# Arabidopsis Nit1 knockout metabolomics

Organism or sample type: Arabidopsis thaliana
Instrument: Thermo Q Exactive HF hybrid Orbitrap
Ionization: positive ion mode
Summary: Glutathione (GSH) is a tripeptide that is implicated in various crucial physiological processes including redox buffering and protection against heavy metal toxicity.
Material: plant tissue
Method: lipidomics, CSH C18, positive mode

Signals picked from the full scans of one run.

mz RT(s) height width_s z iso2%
878.7072 455 1.1e6 4 1 -
856.7262 455 1.1e6 3 1 14
707.6378 455 5.5e5 4 - -
684.6515 455 2.1e6 4 1 13
747.6818 456 2.1e6 5 1 22
780.6305 456 1.8e6 7 1 -
805.6846 456 1.3e6 4 1 20
706.6345 456 1.3e6 4 - -
1059.7492 456 9.5e5 4 1 28
765.6914 456 7.6e5 8 1 -
436.3427 456 7.3e5 11 1 -
785.5876 456 6.5e5 4 1 -
682.6145 457 1.4e6 4 1 13
413.2668 457 1.4e6 9 1 4
214.1022 457 1.3e6 12 - -
847.6440 458 2.7e6 4 1 17
844.6048 458 6.1e5 3 1 -
1051.7431 458 5.9e5 6 1 -
666.6048 459 8.9e5 4 1 -
425.8021 459 7.6e5 6 2 -
822.6233 459 5.5e6 4 1 20
842.6886 459 5.4e6 4 1 18
1046.7881 459 1.6e6 6 1 29
854.6620 459 1.3e6 3 1 -
383.3678 459 1.1e6 4 1 -
653.5882 459 6.5e5 3 1 -
908.7355 459 6.0e5 2 - -
413.8020 460 1.9e6 6 2 -
670.6148 460 7.4e5 4 1 -
854.6900 460 2.4e6 4 1 21
826.5972 460 1.6e6 5 1 -
859.6444 460 1.5e6 4 - -
716.6414 460 9.8e5 3 1 -
425.3785 460 9.4e5 6 - -
1000.7585 460 8.2e5 4 1 -
635.5772 460 6.6e5 3 1 -
899.6065 460 6.4e5 5 1 -
1030.6431 460 5.5e5 4 - -
772.2735 461 6.2e5 4 - -
236.1679 461 2.1e6 57 - -
151.0756 462 4.3e6 4 1 -
850.6315 462 4.2e6 4 1 -
908.7173 462 3.6e6 2 1 14
192.1632 462 2.1e6 4 2 -
192.1688 462 1.4e6 4 - -
192.4139 462 1.3e6 4 - -
156.1134 462 1.2e6 39 - -
407.3678 462 8.8e5 7 - -
769.4908 462 8.7e5 3 1 -
750.6306 462 8.3e5 4 - -
192.4195 462 8.1e5 4 - -
397.3837 462 7.8e5 5 1 -
772.6143 462 7.6e5 4 - -
737.6221 462 7.2e5 5 - -
860.6472 462 6.5e5 5 1 -
795.6773 462 5.5e5 4 - -
409.3837 462 5.6e5 6 - -
886.7359 463 4.1e6 3 1 19
522.5616 463 2.6e6 3 1 -
816.7233 463 2.2e6 3 1 19
766.6525 463 2.0e6 4 1 -
546.5266 463 1.7e6 3 1 -
789.5944 463 1.5e6 5 1 -
892.2446 463 1.3e6 4 1 53
686.6697 463 7.2e5 4 - -
724.6833 463 6.2e5 2 - -
651.6187 463 2.8e6 4 - -
631.6024 463 2.8e6 4 - -
448.8412 463 1.4e6 3 2 -
896.6739 463 8.0e5 4 1 -
882.0283 463 6.1e5 3 - -
630.5984 464 5.5e6 4 - -
653.5643 464 4.0e6 3 1 13
162.1491 464 1.2e6 4 - -
162.1535 464 8.1e5 4 - -
632.6062 464 6.2e5 4 - -
162.3999 464 6.1e5 4 - -
882.5308 464 5.9e5 3 2 -
209.0811 465 1.2e6 5 - -
633.5443 465 1.1e6 3 1 -
191.0706 465 8.4e5 8 - -
669.5379 465 7.0e5 4 1 -
800.7294 466 1.6e6 5 1 23
646.5933 466 1.3e6 6 1 -
805.6841 466 1.1e6 5 1 24
393.2793 467 6.2e5 6 - -
214.0996 467 8.0e5 10 - -
722.6460 468 7.1e5 4 1 20
821.6280 468 6.1e5 4 - -
816.6732 468 5.5e5 6 1 -
392.7785 468 1.3e6 6 1 -
789.6174 468 1.1e6 3 1 22
785.6643 468 8.5e5 3 1 22
1164.8406 468 6.4e5 5 1 28
784.5501 469 4.6e6 7 1 15
835.6437 469 2.9e6 3 1 17
395.3678 469 1.4e6 8 1 -
413.2667 469 1.4e6 7 1 -
302.1449 469 1.1e6 7 1 -
830.6887 469 3.5e6 5 1 14
775.6801 470 9.2e5 4 1 17
214.1015 470 1.2e6 17 - -
324.2174 471 2.6e6 21 1 -
694.6727 471 8.8e5 4 1 -
782.6460 471 4.3e6 4 1 -
813.6229 471 4.1e6 3 1 20
690.6387 471 4.0e6 4 1 9
632.5987 471 1.9e6 3 1 10
747.6087 471 1.7e6 4 1 -
715.6399 471 1.1e6 4 1 22
685.6657 471 9.7e5 4 1 11
1032.8419 471 9.4e5 6 1 38
575.5047 471 9.2e5 3 1 -
787.6008 471 8.0e5 4 1 -
770.7248 471 7.4e5 4 1 -
436.3426 471 7.0e5 19 - -
425.2901 471 6.9e5 3 - -
383.3314 471 6.6e5 4 1 -
884.7869 471 6.5e5 4 1 -
706.6721 471 5.8e5 3 1 -
854.6652 472 1.4e6 4 1 -
1002.7746 472 1.0e6 3 1 36
586.5931 473 2.0e6 4 1 9
214.0804 473 1.4e6 26 - -
551.5559 473 1.3e6 4 1 -
765.6185 473 8.2e5 4 1 -
710.6669 473 2.8e6 7 1 -
680.6567 473 2.4e6 4 1 12
597.4890 473 2.4e6 3 1 10
595.4733 473 2.2e6 3 1 -
409.3835 473 1.2e6 4 1 -
896.6750 473 1.0e6 4 1 15
808.5498 473 7.4e5 8 1 -
214.1057 475 5.6e5 18 - -
784.6614 475 2.9e6 4 1 18
957.2727 475 2.0e6 4 1 70
933.2727 475 2.0e6 4 - -
226.5610 475 1.9e6 4 - -
227.0606 475 1.5e6 4 2 -
935.2690 475 1.3e6 4 1 37
226.5683 475 1.1e6 4 - -
907.3456 475 1.1e6 4 - -
789.6174 475 1.1e6 4 1 27
908.3439 475 1.1e6 4 - -
226.8184 475 1.0e6 4 2 -
227.0679 475 8.8e5 4 - -
227.3105 475 8.3e5 4 - -
892.2389 475 6.2e5 4 1 -
226.8111 475 1.6e6 4 - -
732.6478 475 9.1e5 6 1 -
908.1532 475 8.4e5 3 - -
891.2393 476 6.9e5 4 - -
171.1494 476 5.8e5 50 - -
934.2699 477 1.8e6 4 - -
960.2724 477 9.1e5 4 - -
907.1550 477 9.0e5 4 - -
749.6241 477 1.3e6 14 1 -
650.6244 477 9.6e5 3 1 -
815.7448 477 7.7e5 3 1 -
413.8019 477 6.6e5 2 - -
747.6821 478 9.1e5 3 1 -
873.7471 478 6.5e5 3 1 -
805.6842 478 6.0e5 4 1 18
413.2668 478 1.7e6 7 1 -
1035.7482 479 1.2e6 5 1 20
842.6649 479 8.3e5 3 1 -
1030.7938 479 5.8e5 6 1 -
636.5724 479 1.2e6 4 1 14
922.7333 481 1.9e6 4 1 20
558.5594 481 6.1e5 3 1 -
900.7514 482 2.2e6 5 1 22
623.6821 482 1.6e6 3 1 14
765.6915 482 6.6e5 3 1 20
1053.7597 482 5.9e5 4 1 32
867.6499 482 5.8e5 3 1 -
1022.7884 483 2.6e6 3 1 23
862.6934 483 2.3e6 3 1 17
784.6615 483 2.1e6 3 1 21
1027.7436 483 1.1e6 3 1 19
1049.8075 483 1.0e6 4 - -
670.6360 484 2.9e6 5 1 12
819.6274 484 2.7e6 5 1 16
1048.8040 484 1.2e6 5 - -
197.0811 484 6.1e5 4 - -
818.6881 484 5.7e6 3 1 16
625.5776 484 3.5e6 3 1 11
160.6480 484 8.0e5 3 - -
669.6161 484 7.6e5 4 - -
823.6433 485 1.2e6 7 1 19
883.0371 485 6.0e5 3 2 -
383.3678 485 2.9e6 3 1 -
830.6888 485 2.7e6 4 1 20
663.5337 485 1.4e6 6 1 8
844.7043 485 9.8e5 4 - -
395.3677 485 8.5e5 5 - -
715.5472 485 6.5e5 6 - -
423.3992 485 5.9e5 4 1 -
728.6343 485 5.8e5 7 1 -
214.0994 486 1.2e6 4 - -
233.1126 486 6.4e5 13 - -
